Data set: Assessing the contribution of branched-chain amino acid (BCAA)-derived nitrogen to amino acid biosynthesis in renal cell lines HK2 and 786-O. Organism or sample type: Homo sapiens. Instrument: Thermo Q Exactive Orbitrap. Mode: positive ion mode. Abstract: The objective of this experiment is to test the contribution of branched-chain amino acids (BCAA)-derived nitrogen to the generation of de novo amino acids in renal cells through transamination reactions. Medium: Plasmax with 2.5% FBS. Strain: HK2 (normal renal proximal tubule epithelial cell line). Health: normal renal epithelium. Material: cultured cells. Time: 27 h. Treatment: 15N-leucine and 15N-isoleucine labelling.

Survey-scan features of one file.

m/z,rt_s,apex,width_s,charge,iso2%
139.017,437,3.5e5,5,-,-
157.097,437,2.9e5,9,-,-
144.065,437,2.6e5,15,-,-
99.055,439,3.2e5,8,-,-
256.164,439,2.7e5,8,-,-
234.133,440,2.2e5,125,-,-
611.182,440,1.2e5,92,-,-
172.096,441,3.7e5,109,-,-
350.325,441,2.4e5,97,-,-
170.117,443,1.7e5,88,-,-
162.094,444,1.0e6,23,-,-
118.086,444,9.4e5,5,-,-
327.157,444,3.8e5,7,-,-
313.174,444,3.2e5,121,-,-
118.074,444,2.0e5,13,-,-
107.070,444,1.8e5,125,-,-
442.070,444,1.8e5,4,-,-
94.065,444,1.7e5,32,-,-
198.185,445,2.4e5,121,-,-
147.120,445,2.0e5,24,-,-
101.107,445,8.9e4,86,-,-
170.096,447,1.4e5,79,-,-
102.091,448,1.0e6,10,-,-
165.113,448,2.0e5,7,-,-
570.455,448,2.0e5,126,-,-
468.388,448,1.8e5,115,-,-
98.984,449,5.9e5,9,-,-
160.133,449,2.5e5,17,-,-
99.055,449,2.5e5,112,-,-
82.052,449,1.7e5,10,-,-
270.180,449,1.7e5,33,-,-
158.096,449,1.3e5,5,-,-
155.106,449,1.3e5,5,-,-
128.143,449,1.2e5,89,-,-
102.127,450,3.9e5,78,-,-
132.065,450,1.7e5,11,-,-
277.198,450,1.5e5,20,-,-
512.414,450,1.4e5,97,-,-
483.406,450,1.1e5,5,-,-
250.987,452,2.0e5,29,-,-
